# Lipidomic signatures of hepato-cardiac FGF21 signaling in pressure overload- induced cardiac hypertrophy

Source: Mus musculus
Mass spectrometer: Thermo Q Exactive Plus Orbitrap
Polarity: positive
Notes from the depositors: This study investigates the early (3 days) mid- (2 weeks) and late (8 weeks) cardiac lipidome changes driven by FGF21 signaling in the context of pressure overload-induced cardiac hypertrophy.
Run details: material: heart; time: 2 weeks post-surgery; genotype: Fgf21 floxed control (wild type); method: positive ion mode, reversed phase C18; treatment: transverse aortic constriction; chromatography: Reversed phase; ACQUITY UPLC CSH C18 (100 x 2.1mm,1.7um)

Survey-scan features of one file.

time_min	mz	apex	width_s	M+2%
11.34	576.5710	3.1e5	16	-
11.34	830.6742	1.2e5	16	-
11.36	790.5733	7.3e5	17	-
11.36	704.5594	5.3e5	22	13
11.36	801.5590	3.3e5	21	-
11.37	173.2010	1.4e5	91	-
11.37	724.6088	1.2e5	18	-
11.39	808.5850	5.1e5	15	-
11.39	798.6355	2.2e5	31	-
11.41	170.1730	1.4e5	206	-
11.41	723.5104	1.2e5	17	-
11.41	543.1344	7.5e4	17	-
11.42	806.6360	2.4e5	16	-
11.42	180.1380	1.4e5	78	-
11.45	820.6529	1.4e6	13	12
11.45	794.6024	2.3e5	29	-
11.45	799.6390	1.2e5	29	-
11.45	895.7098	8.1e4	13	-
11.45	725.6128	7.3e4	11	-
11.46	723.1752	8.4e4	22	-
11.47	852.5694	1.0e5	9	-
11.49	634.5403	5.0e5	10	-
11.51	792.5859	9.7e4	29	-
11.52	869.5590	1.2e5	10	-
11.52	542.8836	7.9e4	21	-
11.53	798.0878	1.1e5	10	-
11.53	834.6351	7.2e4	15	-
11.55	865.6507	7.1e5	16	-
11.55	786.5850	2.9e5	7	-
11.55	195.1224	1.3e5	7	-
11.55	839.6173	9.5e4	8	-
11.57	820.5839	9.1e5	14	-
11.57	876.6473	1.4e5	12	-
11.58	895.5761	1.1e5	12	-
11.62	1490.1502	1.8e5	11	49
11.62	768.5774	1.7e5	10	-
11.63	914.6623	1.6e5	13	-
11.65	833.6501	6.6e5	14	17
11.65	751.5443	2.1e5	14	-
11.65	1456.1068	2.0e5	10	-
11.65	877.6495	8.2e4	14	-
11.66	758.6057	2.6e5	16	-
11.66	460.2814	9.6e4	14	-
11.68	742.6112	5.0e5	20	-
11.68	829.6782	8.2e4	15	-
11.69	660.5557	7.6e5	15	-
11.69	750.5411	5.2e5	14	-
11.69	1457.1103	2.3e5	9	-
11.69	850.6112	1.4e5	11	-
11.69	815.6597	1.2e5	12	-
11.71	587.5388	1.4e5	11	-
11.72	850.6305	1.3e6	14	16
11.72	572.3989	1.5e5	7	-
11.72	858.5946	1.5e5	16	-
11.72	478.2920	1.2e5	13	-
11.72	787.8814	8.2e4	22	-
11.73	743.6128	2.6e5	18	-
11.73	799.6053	1.6e5	17	-
11.73	808.0898	9.4e4	25	-
11.73	808.5711	7.4e4	12	-
11.75	905.6921	1.3e5	17	-
11.75	789.3366	1.1e5	18	-
11.75	573.0680	9.8e4	16	-
11.75	1211.8812	9.1e4	16	-
11.75	780.5537	8.1e4	19	-
11.75	1205.9051	8.0e4	23	-
11.75	1209.8999	7.8e4	12	-
11.76	773.5896	7.4e4	14	-
11.78	792.6257	1.1e6	22	-
11.78	171.1488	5.7e5	3	-
11.78	168.1574	1.8e5	323	-
11.78	800.1046	1.5e5	20	-
11.78	858.0930	1.4e5	16	-
11.78	1211.3797	1.4e5	12	-
11.78	677.7160	1.0e5	9	-
11.78	890.5399	8.8e4	23	-
11.78	857.6429	8.4e4	10	-
11.78	355.2832	8.3e4	126	-
11.79	826.6298	9.3e5	16	14
11.79	807.6317	8.2e5	21	-
11.79	572.7339	1.5e5	15	-
11.79	817.0745	1.0e5	18	-
11.79	197.2754	9.9e4	22	-
11.79	1194.4117	9.6e4	10	-
11.79	889.7343	8.8e4	19	-
11.79	348.3253	8.1e4	91	-
11.80	786.6414	1.5e6	11	-
11.80	826.5709	5.2e5	37	-
11.80	551.6312	2.0e5	12	-
11.80	197.2778	1.9e5	17	-
11.80	788.8537	8.7e4	10	-
11.80	1203.4205	8.1e4	15	-
11.80	823.6062	8.0e4	16	-
11.81	195.1223	1.7e5	14	-
11.81	856.6396	1.4e5	19	-
11.81	834.5811	1.1e5	3	-
11.81	891.5373	1.1e5	39	-
11.81	875.7183	7.5e4	19	-
11.83	832.6514	4.0e5	31	-
11.83	1204.3990	1.4e5	18	-
